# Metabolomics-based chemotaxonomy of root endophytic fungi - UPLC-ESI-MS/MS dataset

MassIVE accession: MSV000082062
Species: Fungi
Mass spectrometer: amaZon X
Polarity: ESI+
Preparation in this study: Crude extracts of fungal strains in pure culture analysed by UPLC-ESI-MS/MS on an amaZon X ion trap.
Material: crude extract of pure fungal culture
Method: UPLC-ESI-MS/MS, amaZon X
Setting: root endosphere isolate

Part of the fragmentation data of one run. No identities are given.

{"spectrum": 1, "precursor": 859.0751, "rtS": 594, "mass": [375.011, 463.047, 467.045, 507.123, 523.204, 580.209, 581.237, 582.195, 595.216, 611.246, 699.337, 700.284, 727.330, 728.342, 773.405, 774.375, 775.280, 840.325], "intensity": [234, 180, 363, 393, 203, 825, 581, 219, 363, 308, 334, 284, 525, 308, 999, 438, 305, 184]}

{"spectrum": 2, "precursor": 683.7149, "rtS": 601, "mass": [271.010, 282.275, 287.005, 331.085, 390.980, 419.053, 434.989, 463.099, 557.147, 558.076, 597.199, 598.241, 599.194, 631.581, 648.503, 666.370, 666.639, 667.646], "intensity": [158, 186, 161, 220, 139, 426, 229, 218, 352, 134, 762, 564, 213, 92, 129, 403, 999, 607]}

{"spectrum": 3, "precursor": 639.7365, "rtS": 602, "mass": [226.947, 243.063, 256.835, 270.952, 273.991, 286.964, 332.022, 346.961, 375.015, 390.961, 392.885, 418.950, 446.116, 511.055, 513.101, 553.153, 554.142, 567.218], "intensity": [85, 106, 80, 148, 69, 367, 76, 92, 204, 148, 70, 105, 94, 83, 724, 999, 457, 102]}

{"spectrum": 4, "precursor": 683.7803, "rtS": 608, "mass": [277.960, 287.959, 299.991, 347.063, 373.053, 375.052, 418.933, 435.010, 462.991, 554.490, 557.136, 597.223, 636.273, 639.238, 664.289, 665.538, 666.611, 667.630], "intensity": [41, 41, 46, 33, 30, 71, 37, 52, 37, 31, 39, 135, 87, 35, 53, 46, 999, 395]}

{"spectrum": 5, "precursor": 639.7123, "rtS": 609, "mass": [271.835, 341.022, 374.921, 375.123, 388.834, 396.240, 418.115, 443.834, 497.334, 513.167, 514.209, 549.227, 553.149, 553.312, 554.278, 556.084, 608.210, 622.778], "intensity": [345, 352, 999, 437, 647, 523, 526, 360, 403, 753, 468, 580, 541, 460, 535, 471, 618, 892]}

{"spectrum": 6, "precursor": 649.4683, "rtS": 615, "mass": [318.209, 323.272, 338.991, 481.099, 491.115, 584.335, 588.269, 591.022, 592.331, 597.272, 598.303, 602.866, 605.182, 606.366, 623.085, 628.647, 630.293, 631.528], "intensity": [576, 999, 561, 878, 691, 589, 548, 511, 432, 764, 478, 396, 426, 461, 509, 515, 534, 594]}

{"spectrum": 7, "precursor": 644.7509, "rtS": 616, "mass": [311.897, 330.147, 354.868, 356.990, 369.772, 377.773, 437.209, 446.992, 459.112, 460.081, 501.022, 538.001, 540.803, 583.241, 598.147, 612.397, 626.232, 627.230], "intensity": [186, 330, 298, 233, 177, 204, 177, 217, 715, 270, 246, 165, 161, 258, 363, 431, 298, 999]}

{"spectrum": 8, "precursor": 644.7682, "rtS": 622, "mass": [233.147, 300.955, 308.997, 324.959, 373.741, 459.045, 471.055, 486.928, 539.133, 571.178, 583.156, 584.023, 588.178, 625.225, 626.990, 627.345, 627.869, 628.365], "intensity": [47, 129, 38, 45, 37, 297, 37, 79, 71, 52, 55, 50, 53, 112, 343, 999, 41, 243]}

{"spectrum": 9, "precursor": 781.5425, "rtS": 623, "mass": [389.147, 453.022, 462.171, 483.088, 521.085, 570.408, 603.347, 665.366, 721.764, 745.304, 745.805, 750.407, 762.156, 762.510, 763.015, 764.550, 765.490, 773.897], "intensity": [376, 351, 305, 343, 397, 305, 311, 374, 323, 418, 363, 328, 999, 383, 330, 599, 636, 414]}

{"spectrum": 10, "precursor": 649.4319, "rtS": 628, "mass": [306.070, 310.022, 349.064, 350.977, 352.927, 441.036, 446.897, 465.835, 529.240, 551.370, 602.237, 604.025, 604.234, 605.350, 615.080, 619.210, 627.772, 631.276], "intensity": [923, 385, 551, 987, 763, 466, 478, 360, 361, 433, 509, 720, 809, 373, 393, 770, 538, 999]}

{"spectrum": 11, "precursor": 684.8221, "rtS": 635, "mass": [282.053, 328.053, 456.837, 478.994, 511.460, 542.087, 546.522, 559.168, 598.303, 630.685, 648.517, 649.635, 665.486, 666.623, 667.588, 667.728, 668.305, 668.637], "intensity": [21, 22, 18, 23, 22, 27, 18, 18, 18, 55, 143, 42, 32, 999, 450, 59, 22, 127]}

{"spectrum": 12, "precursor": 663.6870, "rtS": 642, "mass": [304.928, 310.959, 335.959, 463.115, 481.074, 482.188, 496.133, 524.334, 551.071, 551.275, 553.122, 553.285, 607.270, 608.148, 619.247, 628.741, 643.929, 645.992], "intensity": [21, 27, 36, 26, 999, 227, 19, 21, 64, 52, 23, 22, 159, 59, 26, 38, 25, 41]}

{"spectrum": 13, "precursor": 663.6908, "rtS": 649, "mass": [272.928, 353.928, 408.897, 415.107, 461.019, 481.057, 482.002, 485.209, 495.102, 551.234, 552.076, 552.226, 603.085, 607.295, 608.291, 625.303, 646.465, 647.283], "intensity": [173, 335, 204, 196, 384, 978, 216, 275, 344, 534, 207, 163, 156, 999, 440, 166, 168, 238]}

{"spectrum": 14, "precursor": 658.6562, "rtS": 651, "mass": [220.806, 263.116, 285.772, 359.210, 411.928, 459.062, 459.775, 459.999, 491.178, 561.281, 576.063, 577.018, 577.197, 623.366, 627.093, 640.172, 641.382, 642.522], "intensity": [72, 56, 51, 48, 43, 999, 45, 204, 41, 111, 59, 65, 49, 63, 102, 57, 137, 49]}

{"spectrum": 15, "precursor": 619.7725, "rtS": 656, "mass": [306.053, 319.804, 331.898, 333.928, 339.803, 373.959, 392.835, 413.990, 434.053, 499.241, 512.147, 550.741, 574.366, 583.241, 584.401, 600.432, 600.806, 602.300], "intensity": [287, 475, 586, 410, 471, 324, 640, 407, 364, 999, 331, 452, 752, 314, 301, 276, 661, 410]}

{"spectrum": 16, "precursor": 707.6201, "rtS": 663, "mass": [375.147, 377.693, 425.272, 433.085, 454.991, 460.959, 496.991, 510.618, 564.398, 587.267, 588.390, 589.311, 607.313, 619.209, 663.278, 674.337, 689.500, 701.178], "intensity": [120, 105, 83, 121, 87, 88, 109, 95, 108, 999, 652, 83, 108, 137, 149, 94, 89, 113]}

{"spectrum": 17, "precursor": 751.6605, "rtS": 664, "mass": [336.178, 362.929, 370.678, 494.928, 503.022, 553.490, 631.099, 631.342, 632.361, 665.406, 676.022, 705.331, 709.224, 710.304, 711.284, 712.520, 732.487, 733.404], "intensity": [222, 231, 226, 212, 369, 231, 449, 732, 739, 221, 288, 363, 992, 717, 999, 263, 585, 267]}

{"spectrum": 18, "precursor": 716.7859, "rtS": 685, "mass": [224.835, 354.066, 397.959, 408.053, 425.977, 476.927, 503.148, 504.102, 505.060, 557.075, 562.272, 575.342, 576.444, 635.961, 682.487, 697.318, 699.265, 700.476], "intensity": [92, 85, 102, 102, 102, 105, 999, 361, 85, 109, 92, 159, 133, 136, 127, 295, 208, 149]}

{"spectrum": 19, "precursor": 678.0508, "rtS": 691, "mass": [312.951, 314.147, 338.990, 394.028, 394.972, 449.022, 460.022, 461.023, 461.870, 462.999, 506.241, 550.179, 579.163, 596.685, 597.156, 613.116, 657.836, 662.428], "intensity": [328, 224, 231, 202, 999, 220, 220, 253, 338, 230, 214, 281, 943, 288, 878, 269, 189, 190]}

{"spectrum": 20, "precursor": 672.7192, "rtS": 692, "mass": [238.984, 250.904, 300.130, 301.037, 390.347, 390.974, 391.679, 392.087, 393.058, 459.063, 527.129, 547.147, 568.280, 611.247, 625.241, 643.150, 655.241, 658.404], "intensity": [207, 999, 260, 185, 250, 515, 164, 256, 508, 569, 367, 176, 165, 225, 185, 167, 583, 176]}

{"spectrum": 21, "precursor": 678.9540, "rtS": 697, "mass": [381.044, 408.992, 461.066, 462.026, 463.041, 580.194, 597.227, 598.197, 599.220, 605.147, 619.378, 620.245, 633.258, 635.299, 647.294, 661.257, 662.323, 677.399], "intensity": [20, 27, 32, 38, 48, 25, 136, 305, 100, 22, 29, 35, 25, 20, 26, 26, 35, 999]}

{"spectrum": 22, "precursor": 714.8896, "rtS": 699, "mass": [309.956, 366.079, 433.165, 622.481, 623.420, 639.668, 640.425, 641.021, 641.377, 642.433, 666.283, 667.351, 694.643, 695.544, 696.379, 697.376, 697.810, 698.364], "intensity": [25, 32, 20, 21, 19, 17, 450, 26, 230, 18, 20, 18, 62, 75, 999, 321, 22, 40]}

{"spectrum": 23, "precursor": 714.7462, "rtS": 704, "mass": [310.006, 313.233, 433.019, 440.122, 575.472, 621.595, 622.140, 624.272, 640.375, 641.345, 642.361, 666.304, 667.219, 695.426, 696.340, 696.819, 697.344, 698.029], "intensity": [75, 26, 26, 20, 23, 36, 22, 21, 416, 294, 33, 20, 20, 49, 999, 34, 360, 20]}

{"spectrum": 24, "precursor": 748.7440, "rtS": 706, "mass": [271.831, 341.875, 353.164, 354.119, 436.010, 442.957, 462.003, 463.014, 490.947, 493.021, 510.072, 511.099, 512.027, 591.422, 592.502, 674.395, 675.235, 700.362], "intensity": [54, 60, 89, 39, 41, 40, 96, 62, 48, 119, 999, 336, 47, 93, 59, 54, 41, 55]}

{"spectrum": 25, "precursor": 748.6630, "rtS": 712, "mass": [218.116, 273.148, 481.116, 509.996, 511.110, 533.616, 561.209, 566.460, 573.147, 591.418, 600.303, 613.209, 631.401, 661.241, 662.490, 700.386, 716.584, 731.338], "intensity": [268, 343, 286, 968, 510, 440, 364, 305, 288, 999, 268, 377, 326, 259, 337, 568, 339, 373]}

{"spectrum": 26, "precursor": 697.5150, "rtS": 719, "mass": [394.928, 415.055, 420.960, 438.116, 442.960, 449.147, 461.053, 468.959, 472.834, 569.260, 599.414, 613.898, 615.029, 617.991, 649.312, 679.076, 680.319, 680.549], "intensity": [397, 566, 394, 352, 371, 320, 421, 325, 310, 388, 543, 428, 503, 500, 592, 412, 999, 902]}

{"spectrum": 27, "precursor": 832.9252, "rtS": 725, "mass": [192.897, 283.082, 326.743, 517.397, 531.315, 538.303, 573.178, 647.172, 722.272, 750.369, 758.651, 785.455, 786.247, 790.607, 797.446, 799.331, 814.935, 815.520], "intensity": [299, 999, 359, 365, 407, 347, 369, 343, 277, 319, 275, 407, 703, 613, 390, 374, 289, 528]}

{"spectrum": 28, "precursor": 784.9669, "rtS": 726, "mass": [283.117, 288.960, 376.928, 489.147, 491.022, 501.835, 506.178, 534.277, 713.155, 720.541, 721.308, 722.710, 724.429, 765.418, 766.401, 767.177, 768.663, 782.975], "intensity": [999, 193, 200, 172, 221, 152, 193, 191, 160, 222, 155, 247, 159, 282, 228, 277, 185, 193]}

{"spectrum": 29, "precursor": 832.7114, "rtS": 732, "mass": [251.866, 418.988, 451.075, 471.147, 493.235, 506.989, 520.273, 521.168, 525.120, 533.244, 551.235, 552.195, 553.381, 577.402, 600.241, 783.459, 787.550, 798.283], "intensity": [142, 128, 137, 155, 158, 128, 129, 152, 142, 206, 999, 182, 130, 177, 148, 131, 180, 143]}

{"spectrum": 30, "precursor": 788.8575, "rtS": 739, "mass": [391.027, 477.163, 505.928, 507.084, 508.122, 529.272, 531.177, 564.126, 605.898, 607.382, 615.292, 710.928, 722.450, 723.588, 724.466, 725.178, 770.358, 771.426], "intensity": [113, 128, 154, 999, 214, 110, 291, 115, 154, 158, 133, 129, 174, 144, 265, 131, 345, 145]}

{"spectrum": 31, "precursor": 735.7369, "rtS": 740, "mass": [319.040, 456.265, 480.143, 499.223, 538.263, 563.262, 589.357, 591.180, 634.406, 636.179, 637.249, 653.242, 690.471, 698.530, 716.268, 717.511, 718.536, 719.511], "intensity": [485, 967, 591, 441, 696, 634, 532, 489, 808, 452, 605, 665, 596, 481, 677, 983, 999, 456]}

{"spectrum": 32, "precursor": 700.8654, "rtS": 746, "mass": [282.039, 282.268, 317.022, 494.961, 559.304, 571.251, 617.121, 619.146, 646.525, 647.519, 664.507, 664.826, 665.404, 681.303, 682.677, 683.579, 684.598, 685.447], "intensity": [26, 23, 25, 27, 35, 24, 49, 44, 42, 29, 184, 28, 63, 27, 999, 506, 143, 32]}

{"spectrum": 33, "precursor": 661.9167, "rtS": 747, "mass": [220.803, 379.974, 473.136, 479.185, 480.987, 489.259, 494.115, 495.069, 535.151, 551.153, 581.273, 607.307, 618.180, 620.360, 630.271, 642.389, 643.653, 645.799], "intensity": [152, 292, 203, 221, 152, 277, 190, 374, 198, 991, 233, 999, 377, 194, 199, 361, 188, 167]}

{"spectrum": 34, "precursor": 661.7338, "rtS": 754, "mass": [221.866, 241.960, 283.115, 481.204, 489.139, 490.124, 495.080, 495.248, 520.773, 535.209, 551.199, 570.303, 603.255, 607.311, 615.334, 627.515, 642.157, 645.334], "intensity": [276, 306, 477, 283, 330, 290, 999, 482, 348, 285, 801, 291, 315, 387, 347, 242, 280, 285]}

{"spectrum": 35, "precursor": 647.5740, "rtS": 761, "mass": [234.875, 273.073, 290.957, 311.093, 328.997, 329.996, 335.041, 346.998, 347.868, 385.033, 386.020, 441.034, 442.036, 535.279, 591.284, 592.271, 593.308, 628.481], "intensity": [115, 92, 171, 93, 208, 105, 76, 288, 67, 458, 146, 999, 381, 91, 923, 265, 100, 126]}

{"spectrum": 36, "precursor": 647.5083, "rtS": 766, "mass": [234.925, 290.941, 329.007, 347.009, 385.029, 386.056, 403.049, 422.966, 425.958, 440.185, 441.120, 442.068, 535.172, 591.314, 592.367, 628.150, 630.537, 645.381], "intensity": [81, 175, 102, 108, 284, 61, 56, 53, 77, 53, 999, 311, 64, 417, 118, 272, 57, 92]}

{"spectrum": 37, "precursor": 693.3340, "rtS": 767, "mass": [513.404, 551.430, 552.354, 553.309, 567.383, 568.424, 579.194, 580.198, 581.120, 611.175, 612.190, 613.149, 673.518, 674.589, 675.396, 689.446, 690.446, 691.442], "intensity": [338, 200, 886, 379, 566, 220, 511, 734, 343, 529, 999, 328, 153, 522, 248, 301, 171, 358]}

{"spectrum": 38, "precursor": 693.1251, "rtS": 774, "mass": [270.043, 309.095, 310.087, 311.991, 436.229, 507.195, 517.362, 546.451, 552.355, 567.319, 580.205, 612.195, 633.459, 635.364, 674.400, 674.577, 676.396, 691.422], "intensity": [320, 997, 388, 284, 309, 297, 363, 339, 620, 908, 303, 466, 493, 447, 617, 628, 309, 999]}

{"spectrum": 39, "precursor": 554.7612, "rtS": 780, "mass": [209.178, 257.991, 270.168, 283.120, 298.146, 298.285, 299.209, 311.212, 312.023, 312.219, 313.084, 507.303, 508.216, 509.165, 514.365, 536.179, 536.466, 536.739], "intensity": [124, 171, 979, 107, 406, 115, 244, 999, 282, 115, 97, 100, 361, 412, 102, 117, 90, 150]}

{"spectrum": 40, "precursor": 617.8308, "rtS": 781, "mass": [240.928, 312.144, 320.116, 320.959, 346.928, 372.147, 389.053, 419.040, 449.116, 504.898, 515.085, 529.272, 549.366, 571.241, 581.223, 582.214, 598.390, 600.422], "intensity": [573, 999, 407, 420, 421, 484, 515, 539, 436, 575, 752, 546, 512, 515, 464, 547, 413, 953]}

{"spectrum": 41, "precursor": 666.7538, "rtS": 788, "mass": [189.025, 281.061, 283.143, 284.163, 309.124, 310.106, 311.102, 322.149, 358.261, 384.148, 409.105, 552.137, 584.908, 601.303, 608.238, 646.630, 648.368, 649.593], "intensity": [20, 26, 999, 217, 867, 203, 77, 19, 40, 20, 19, 38, 24, 26, 21, 21, 26, 22]}

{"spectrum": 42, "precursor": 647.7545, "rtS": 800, "mass": [234.906, 272.935, 290.957, 329.042, 329.926, 347.049, 367.034, 385.000, 385.921, 423.033, 441.064, 442.048, 479.082, 527.143, 535.179, 591.305, 592.278, 603.296], "intensity": [106, 52, 122, 83, 50, 75, 83, 297, 110, 52, 999, 152, 49, 48, 121, 494, 146, 85]}

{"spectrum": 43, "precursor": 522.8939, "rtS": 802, "mass": [220.930, 268.058, 270.218, 271.173, 272.188, 296.092, 296.256, 297.288, 298.235, 299.251, 300.208, 354.084, 423.522, 479.277], "intensity": [13, 40, 820, 106, 14, 54, 10, 21, 999, 189, 18, 13, 10, 11]}

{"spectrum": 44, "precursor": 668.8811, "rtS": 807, "mass": [283.134, 284.150, 285.141, 311.109, 312.155, 341.147, 358.237, 387.178, 402.022, 425.017, 444.036, 534.335, 570.304, 624.264, 627.147, 642.272, 651.648, 652.572], "intensity": [999, 157, 15, 978, 275, 12, 25, 13, 12, 12, 18, 11, 14, 11, 20, 15, 11, 11]}

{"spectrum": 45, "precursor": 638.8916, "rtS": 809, "mass": [185.084, 283.116, 284.111, 284.265, 287.256, 311.146, 312.090, 328.126, 356.117, 357.207, 467.241, 473.181, 555.116, 575.330, 592.552, 593.260, 621.620, 622.765], "intensity": [14, 721, 117, 29, 13, 999, 190, 26, 23, 18, 17, 16, 23, 13, 25, 15, 20, 18]}

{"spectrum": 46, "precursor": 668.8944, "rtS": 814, "mass": [283.155, 284.995, 311.107, 312.224, 353.005, 383.026, 384.990, 464.960, 471.181, 481.213, 499.179, 511.272, 542.303, 543.178, 568.272, 586.313, 648.648, 667.306], "intensity": [870, 82, 999, 73, 124, 89, 80, 143, 67, 68, 73, 100, 85, 88, 82, 75, 73, 99]}

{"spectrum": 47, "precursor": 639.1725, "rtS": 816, "mass": [271.119, 273.053, 283.115, 284.945, 311.099, 353.178, 372.296, 558.198, 567.334, 579.456, 580.366, 592.520, 594.351, 604.216, 620.478, 622.670, 623.375, 637.411], "intensity": [165, 158, 784, 147, 999, 188, 122, 247, 155, 368, 213, 128, 132, 141, 149, 253, 200, 183]}

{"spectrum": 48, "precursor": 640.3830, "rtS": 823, "mass": [227.035, 264.865, 282.964, 283.154, 284.083, 296.337, 300.117, 311.212, 311.928, 375.178, 437.293, 583.188, 593.645, 604.397, 607.085, 621.410, 622.676, 638.503], "intensity": [268, 273, 390, 373, 327, 182, 245, 999, 363, 200, 342, 206, 266, 194, 476, 259, 250, 389]}

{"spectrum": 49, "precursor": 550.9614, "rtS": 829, "mass": [282.834, 296.100, 298.225, 299.174, 299.343, 300.169, 324.240, 326.241, 351.209, 376.263, 410.334, 417.084, 433.084, 435.032, 445.178, 507.157, 531.397, 535.209], "intensity": [30, 101, 999, 105, 19, 32, 39, 21, 20, 33, 20, 17, 20, 15, 26, 54, 17, 52]}

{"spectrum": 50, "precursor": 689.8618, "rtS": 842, "mass": [204.866, 288.959, 311.147, 312.242, 349.981, 370.992, 485.022, 529.147, 542.272, 549.645, 570.428, 607.491, 622.334, 628.428, 653.131, 657.517, 671.773, 672.215], "intensity": [310, 359, 352, 479, 691, 422, 684, 328, 301, 579, 416, 342, 327, 467, 493, 400, 526, 999]}

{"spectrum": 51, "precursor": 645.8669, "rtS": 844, "mass": [198.885, 362.111, 441.053, 459.024, 475.218, 489.312, 514.124, 527.272, 549.085, 565.145, 565.386, 567.209, 591.364, 610.184, 627.342, 628.536, 629.405, 629.714], "intensity": [468, 675, 773, 853, 549, 585, 477, 570, 502, 497, 640, 488, 705, 643, 507, 999, 515, 813]}

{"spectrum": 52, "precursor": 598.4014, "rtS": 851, "mass": [311.165, 327.071, 343.065, 419.028, 474.204, 475.067, 476.117, 477.267, 516.174, 517.203, 517.654, 517.962, 518.175, 518.535, 518.891, 519.493, 579.309, 580.332], "intensity": [194, 79, 72, 166, 77, 697, 134, 109, 111, 999, 102, 176, 275, 120, 85, 75, 238, 113]}

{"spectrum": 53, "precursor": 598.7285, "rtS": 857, "mass": [228.991, 311.134, 312.134, 360.116, 419.178, 476.273, 482.178, 518.165, 518.805, 521.528, 553.166, 556.554, 561.303, 564.462, 565.454, 579.335, 580.235, 583.386], "intensity": [270, 999, 458, 289, 414, 604, 247, 330, 256, 408, 267, 326, 556, 373, 334, 332, 357, 387]}

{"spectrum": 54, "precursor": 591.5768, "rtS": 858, "mass": [173.052, 208.867, 223.960, 235.928, 281.175, 296.196, 309.113, 325.022, 339.147, 365.064, 473.118, 509.804, 533.031, 572.441, 573.275, 574.336, 575.170, 575.464], "intensity": [526, 469, 366, 355, 352, 828, 352, 306, 999, 488, 427, 417, 304, 618, 308, 317, 307, 321]}

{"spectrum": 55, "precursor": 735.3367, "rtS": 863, "mass": [385.121, 386.121, 501.230, 502.224, 503.204, 517.228, 518.289, 519.212, 520.228, 533.093, 635.438, 652.828, 653.313, 653.734, 654.266, 655.326, 731.480, 732.664], "intensity": [211, 50, 889, 350, 66, 46, 51, 605, 210, 76, 30, 95, 999, 39, 471, 133, 66, 51]}

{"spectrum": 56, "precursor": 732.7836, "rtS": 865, "mass": [383.165, 385.114, 386.111, 397.034, 501.216, 502.208, 515.226, 517.286, 518.420, 519.200, 520.199, 533.094, 534.219, 635.353, 636.266, 652.398, 653.292, 654.270], "intensity": [21, 279, 47, 20, 813, 173, 26, 51, 44, 594, 137, 61, 19, 46, 17, 15, 999, 227]}

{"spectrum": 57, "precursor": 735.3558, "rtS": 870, "mass": [299.021, 385.079, 501.196, 502.258, 519.141, 520.225, 621.316, 653.229, 653.520, 653.898, 654.147, 654.362, 655.111, 655.339, 659.522, 663.314, 732.558, 733.486], "intensity": [99, 95, 460, 465, 283, 282, 132, 168, 91, 105, 521, 552, 101, 160, 97, 104, 144, 999]}

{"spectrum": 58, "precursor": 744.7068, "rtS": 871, "mass": [544.298, 551.229, 552.241, 607.338, 608.327, 609.279, 610.314, 663.393, 663.922, 664.358, 664.957, 665.348, 666.362, 737.502, 738.535, 739.561, 740.638, 741.452], "intensity": [19, 115, 70, 425, 263, 62, 13, 999, 26, 549, 16, 217, 40, 32, 18, 29, 14, 25]}

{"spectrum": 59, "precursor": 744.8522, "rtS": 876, "mass": [552.116, 607.284, 608.310, 608.606, 610.375, 663.377, 664.375, 665.380, 666.378], "intensity": [21, 201, 33, 25, 15, 999, 449, 69, 27]}

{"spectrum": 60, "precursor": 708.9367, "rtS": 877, "mass": [551.286, 552.295, 553.228, 607.380, 608.344, 609.398, 663.437, 664.328, 665.047, 665.353], "intensity": [25, 21, 15, 353, 167, 44, 999, 424, 12, 69]}
